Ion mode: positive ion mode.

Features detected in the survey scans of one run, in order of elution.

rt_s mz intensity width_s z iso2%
306 129.957 5.1e0 6 - -
306 195.077 3.0e0 7 - -
306 290.102 2.0e0 4 - -
307 112.514 5.1e0 4 - -
308 154.995 1.2e1 8 - -
308 100.509 1.3e1 7 - -
309 102.017 1.0e1 10 - -
309 629.303 3.0e0 4 - -
309 195.921 5.1e0 4 - -
311 800.170 3.1e1 4 - -
311 130.011 7.2e0 3 - -
312 111.987 2.3e1 3 - -
312 158.006 1.9e1 4 - -
312 156.969 8.9e0 4 - -
312 110.022 1.1e1 5 - -
312 217.093 2.0e0 4 - -
313 143.970 1.0e1 4 - -
313 131.968 3.0e0 4 - -
314 102.131 4.1e0 4 - -
314 105.035 1.2e1 4 - -
315 891.176 2.5e1 4 - -
315 100.512 1.2e1 2 - -
315 159.968 9.5e0 9 - -
316 140.967 3.0e0 5 - -
317 186.957 2.9e1 4 - -
317 546.049 1.7e1 4 - -
317 1530.339 1.6e1 3 - -
317 102.013 9.1e0 5 - -
318 522.247 2.3e1 4 - -
318 589.082 1.9e1 3 - -
318 509.127 1.4e1 4 - -
319 507.119 1.7e1 3 - -
320 143.965 7.1e0 3 - -
320 731.213 5.1e0 4 - -
321 800.192 1.7e1 3 - -
321 149.137 8.4e0 3 - -
321 741.183 7.1e0 5 - -
322 266.060 1.2e1 3 - -
322 143.042 5.1e0 6 - -
322 147.958 5.1e0 4 - -
322 100.508 1.2e1 7 - -
323 112.018 1.7e1 10 - -
323 113.016 4.1e0 6 - -
323 116.984 2.0e0 6 - -
324 835.274 1.2e1 4 - -
324 100.011 4.1e0 3 - -
324 520.234 1.5e1 8 - -
324 479.133 6.1e0 4 - -
325 110.518 4.1e0 5 - -
326 117.942 6.1e0 4 - -
326 102.010 6.8e0 4 - -
326 182.197 4.1e0 5 - -
327 149.947 7.1e0 5 - -
327 111.524 7.1e0 5 - -
327 641.171 6.1e0 3 - -
328 109.023 3.0e0 5 - -
329 392.268 1.0e1 4 - -
329 112.961 1.2e1 8 - -
330 745.209 3.5e1 4 1 -
330 331.089 3.2e1 4 - -
330 117.932 6.1e0 3 - -
331 143.047 5.1e0 5 - -
331 759.212 1.4e1 4 - -
331 149.953 4.1e0 6 - -
332 754.258 2.8e1 4 - -
332 609.262 5.1e0 3 - -
333 115.965 1.3e1 11 - -
333 236.947 7.1e0 4 - -
333 102.013 6.7e0 6 - -
333 557.166 2.4e1 4 - -
333 139.993 1.0e1 7 - -
333 102.092 5.2e0 2 - -
334 145.933 1.4e1 3 - -
334 236.173 7.1e0 3 - -
334 112.518 6.8e0 3 - -
335 182.984 1.5e1 5 - -
335 143.968 9.1e0 4 - -
335 100.011 4.1e0 4 - -
335 142.967 5.1e0 7 - -
335 157.038 2.0e0 3 - -
336 112.017 2.2e1 4 - -
336 156.968 1.1e1 4 - -
336 131.976 3.1e0 6 - -
336 262.853 3.0e0 3 - -
337 138.982 4.1e0 8 - -
337 165.989 2.0e0 3 - -
337 112.959 1.4e1 3 - -
338 145.931 1.2e1 2 - -
338 102.011 8.7e0 2 - -
338 719.227 3.6e1 3 - -
338 143.952 4.1e0 5 - -
339 158.004 1.4e1 5 - -
339 112.522 6.1e0 2 - -
339 116.972 5.1e0 3 - -
340 111.987 1.8e1 8 - -
341 184.993 8.1e0 7 - -
341 567.178 3.0e1 3 - -
341 154.991 1.8e1 4 - -
341 114.972 1.2e1 4 - -
341 405.125 1.0e1 4 - -
341 243.883 3.0e0 4 - -
342 171.992 1.3e1 7 - -
342 169.981 1.1e1 7 - -
342 110.018 1.5e1 5 - -
342 774.248 3.0e0 5 - -
343 143.963 6.1e0 3 - -
343 401.136 3.0e0 5 - -
343 692.253 7.6e0 4 - -
345 111.983 1.8e1 5 - -
345 111.524 6.3e0 6 - -
345 115.964 1.5e1 6 - -
346 771.201 2.7e1 5 - -
346 236.170 5.1e0 4 - -
346 147.974 5.1e0 4 - -
346 128.035 3.0e0 3 - -
346 485.188 2.0e0 3 - -
346 139.977 7.5e0 3 - -
346 426.278 2.0e0 5 - -
347 125.966 4.1e0 5 - -
348 111.987 2.4e1 4 - -
348 115.969 1.4e1 3 - -
348 660.192 4.1e0 4 - -
348 185.991 5.1e0 3 - -
348 144.993 4.1e0 3 - -
349 101.509 2.0e0 2 - -
349 112.017 2.5e1 15 - -
349 130.011 6.1e0 9 - -
349 156.970 6.1e0 4 - -
349 140.956 4.1e0 4 - -
351 111.984 1.9e1 4 - -
351 169.982 1.5e1 6 - -
352 115.967 1.4e1 4 - -
352 112.519 5.1e0 9 - -
353 110.020 1.9e1 11 - -
353 139.042 3.1e1 3 - -
353 100.510 1.2e1 6 - -
354 100.513 1.2e1 5 - -
354 121.034 1.2e1 3 - -
354 158.009 1.6e1 5 - -
354 154.990 9.1e0 4 - -
355 115.963 1.1e1 4 - -
357 171.997 1.1e1 4 - -
357 1484.139 5.1e0 4 - -
358 159.969 1.2e1 6 - -
358 111.519 8.1e0 6 - -
359 158.005 1.9e1 7 - -
360 169.987 1.5e1 4 - -
360 110.022 1.5e1 3 - -
360 112.518 6.1e0 3 - -
361 114.973 1.8e1 4 - -
361 126.972 4.1e0 3 - -
362 699.200 3.6e1 5 - -
362 631.168 1.6e1 3 - -
363 169.981 2.0e1 5 - -
363 171.993 1.7e1 4 - -
363 775.219 1.0e1 3 - -
363 749.231 4.1e0 4 - -
364 659.214 1.8e1 3 - -
364 102.030 1.1e1 5 - -
364 660.199 8.1e0 5 - -
364 171.154 4.1e0 6 - -
364 139.995 8.1e0 5 - -
364 761.189 7.1e0 4 - -
364 1123.247 4.1e0 4 - -
365 111.522 6.9e0 7 - -
366 672.199 9.1e0 5 - -
366 113.021 6.8e0 3 - -
367 145.935 1.2e1 5 - -
367 331.092 9.1e0 5 - -
367 110.020 1.8e1 4 - -
367 102.093 7.9e0 4 - -
369 113.018 6.1e0 4 - -
369 158.008 1.5e1 4 - -
369 130.011 9.1e0 6 - -
370 110.023 1.5e1 5 - -
370 191.003 2.0e0 5 - -
370 112.962 2.2e1 5 - -
370 143.039 5.1e0 5 - -
371 115.970 1.4e1 4 - -
371 112.516 5.1e0 7 - -
373 111.988 2.8e1 9 - -
373 171.995 1.3e1 5 - -
373 102.028 6.1e0 3 - -
373 188.967 2.0e0 3 - -
373 153.132 4.1e0 5 - -
374 154.993 1.5e1 9 - -
374 169.983 1.8e1 5 - -
374 112.967 1.1e1 5 - -
374 115.074 1.1e1 4 - -
375 114.972 1.2e1 7 - -
375 184.975 9.1e0 2 - -
376 159.966 1.3e1 6 - -
376 102.103 3.0e0 3 - -
376 116.974 2.0e0 3 - -
376 689.220 2.5e1 5 - -
376 690.211 1.3e1 3 - -
376 241.884 7.5e0 5 - -
377 161.132 1.5e1 3 - -
377 148.968 4.1e0 3 - -
377 671.188 2.0e0 4 - -
378 143.041 3.0e0 3 - -
379 430.131 2.6e1 4 - -
379 433.144 3.0e0 3 - -
379 126.963 8.1e0 15 - -
379 111.516 7.1e0 3 - -
379 142.965 5.1e0 4 - -
380 179.147 1.1e1 5 - -
380 236.951 5.1e0 5 - -
380 102.014 7.1e0 5 - -
381 112.964 1.7e1 4 - -
381 169.978 1.4e1 5 - -
381 154.993 1.2e1 5 - -
381 143.965 1.1e1 4 - -
382 102.011 9.1e0 4 - -
382 127.971 4.1e0 5 - -
383 873.191 3.8e1 4 - -
383 114.969 1.2e1 6 - -
383 158.004 1.9e1 16 - -
384 177.061 1.4e1 4 - -
384 817.186 8.1e0 6 - -
384 556.158 1.4e1 5 - -
384 331.077 3.0e0 4 - -
385 111.984 1.3e1 6 - -
385 100.510 1.2e1 12 - -
385 236.945 7.1e0 4 - -
385 417.089 5.1e0 4 - -
386 171.994 1.7e1 6 - -
386 131.972 6.1e0 7 - -
387 114.974 9.7e0 3 - -
387 142.970 4.1e0 4 - -
388 143.960 1.0e1 4 - -
388 101.063 6.5e0 3 - -
388 102.129 5.1e0 5 - -
389 184.984 8.1e0 4 - -
389 166.094 8.1e0 4 - -
389 160.964 3.8e0 5 - -
389 145.936 1.8e1 6 - -
390 111.987 2.3e1 17 - -
390 154.993 1.6e1 7 - -
390 130.009 9.1e0 11 - -
390 169.982 1.5e1 5 - -
392 112.018 2.6e1 13 - -
392 102.014 8.2e0 5 - -
392 124.959 4.1e0 6 - -
393 125.969 4.1e0 4 - -
394 171.996 1.6e1 3 - -
394 114.018 3.0e0 6 - -
394 165.984 5.1e0 4 - -
395 139.985 9.1e0 4 - -
395 274.867 3.0e0 4 - -
396 130.013 1.0e1 7 - -
396 101.513 4.1e0 5 - -
397 114.971 1.5e1 5 - -
397 100.510 1.2e1 6 - -
397 111.522 1.0e1 8 - -
397 110.519 7.1e0 6 - -
397 674.741 2.0e0 4 - -
398 158.008 1.5e1 6 - -
398 764.440 3.0e0 5 - -
399 115.968 1.9e1 6 - -
399 143.042 5.1e0 11 - -
399 172.000 2.0e1 4 - -
400 112.017 3.2e1 8 - -
401 182.989 1.3e1 3 - -
401 124.962 5.1e0 4 - -
401 185.987 4.1e0 3 - -
402 109.989 3.1e0 4 - -
403 1013.432 2.0e0 5 - -
403 102.020 8.1e0 4 - -
405 114.977 9.1e0 8 - -
405 1461.214 4.1e0 4 - -
405 113.017 7.0e0 2 - -
406 154.995 1.3e1 4 - -
407 102.086 4.5e0 5 - -
407 110.020 2.8e1 21 - -
407 184.987 1.0e1 4 - -
407 202.953 5.1e0 4 - -
408 139.994 1.4e1 5 - -
408 159.970 1.2e1 5 - -
408 285.171 7.1e0 4 - -
408 126.967 7.1e0 4 - -
409 169.985 1.8e1 3 - -
409 182.990 1.2e1 4 - -
409 115.965 1.1e1 3 - -
409 114.973 9.3e0 4 - -
409 112.517 4.4e0 10 - -
409 160.962 3.0e0 3 - -
409 101.011 3.0e0 5 - -
409 116.981 2.0e0 4 - -
410 145.935 1.4e1 2 - -
410 140.961 5.2e0 4 - -
410 285.178 5.1e0 3 - -
411 140.994 7.1e0 5 - -
411 101.077 3.1e0 5 - -
412 111.520 1.2e1 5 - -
413 112.021 3.3e1 3 - -
413 112.958 1.1e1 3 - -
413 117.939 7.1e0 6 - -
413 449.265 3.0e0 4 - -
414 241.893 1.6e1 4 - -
414 102.016 6.5e0 5 - -
414 156.968 1.3e1 4 - -
415 131.976 4.1e0 4 - -
415 461.237 2.0e0 5 - -
416 154.972 8.9e0 5 - -
416 204.968 6.1e0 2 - -
416 112.521 7.1e0 4 - -
417 111.982 2.0e1 10 - -
417 139.991 1.3e1 7 - -
417 153.014 2.0e0 4 - -
417 158.003 2.1e1 4 - -
417 147.969 4.1e0 6 - -
418 116.978 5.1e0 5 - -
418 1126.583 2.0e0 4 - -
418 169.983 2.0e1 6 - -
418 114.974 1.0e1 5 - -
418 117.934 5.1e0 2 - -
418 441.799 2.0e0 4 - -
419 112.017 3.7e1 7 - -
419 179.995 2.0e0 4 - -
419 176.968 3.0e0 4 - -
420 111.987 1.9e1 8 - -
420 497.139 1.3e1 6 - -
420 138.987 4.1e0 5 - -
420 110.526 4.1e0 4 - -
421 241.889 1.3e1 7 - -
421 151.947 4.1e0 7 - -
421 115.966 1.7e1 8 - -
422 111.519 1.0e1 6 - -
422 179.069 2.0e0 3 - -
423 158.003 1.7e1 5 - -
423 115.972 1.6e1 5 - -
424 130.014 1.0e1 6 - -
424 171.993 1.5e1 7 - -
424 102.097 6.1e0 3 - -
425 112.016 3.1e1 4 - -
425 110.022 1.8e1 6 - -
425 330.077 1.5e1 7 - -
425 159.971 1.4e1 5 - -
426 100.512 1.4e1 4 - -
426 143.959 1.8e1 8 - -
427 515.159 7.1e0 5 - -
427 100.960 4.1e0 4 - -
427 149.138 3.2e1 5 - -
427 111.989 1.9e1 5 - -
427 194.590 6.1e0 2 - -
427 712.222 6.1e0 5 - -
428 111.521 9.1e0 6 - -
428 360.287 3.2e1 3 - -
428 385.157 2.9e1 6 - -
429 360.279 2.1e1 4 - -
429 113.016 6.1e0 12 - -
430 424.158 1.0e1 4 - -
430 140.997 7.9e0 4 - -
430 112.522 5.1e0 6 - -
431 102.019 8.8e0 6 - -
432 110.020 2.5e1 15 - -
432 145.938 1.2e1 5 - -
433 111.986 2.2e1 8 - -
433 154.998 1.5e1 4 - -
433 557.177 9.2e0 4 - -
433 201.010 8.1e0 3 - -
434 331.095 1.3e1 3 - -
434 100.509 1.3e1 6 - -
434 126.963 6.1e0 7 - -
435 139.991 1.5e1 6 - -
435 147.968 3.0e0 9 - -
436 145.932 1.3e1 3 - -
436 140.996 8.1e0 3 - -
436 112.519 7.8e0 7 - -
436 142.957 5.1e0 3 - -
436 176.966 4.1e0 4 - -
436 199.997 6.1e0 6 - -
437 159.973 1.1e1 5 - -
437 147.968 3.0e0 9 - -
437 170.109 2.0e0 4 - -
438 154.996 1.9e1 3 - -
439 241.891 1.3e1 11 - -
440 102.015 1.1e1 6 - -
440 130.013 1.0e1 8 - -
440 111.519 9.1e0 5 - -
440 528.156 7.1e0 3 - -
440 468.291 4.1e0 4 - -
441 112.522 5.1e0 6 - -
441 102.129 3.0e0 4 - -
441 169.985 2.4e1 4 - -
441 226.182 1.8e1 3 - -
442 112.960 1.5e1 6 - -
442 140.997 8.1e0 3 - -
443 115.968 1.6e1 11 - -
443 113.013 8.1e0 5 - -
444 158.006 1.9e1 19 - -
444 149.025 4.1e0 3 - -
444 153.997 5.6e0 3 - -
444 101.048 2.4e0 5 - -
445 156.968 1.5e1 6 - -
445 171.994 1.4e1 3 - -
445 117.933 8.1e0 3 - -
446 112.519 9.1e0 5 - -
446 303.880 8.1e0 7 - -
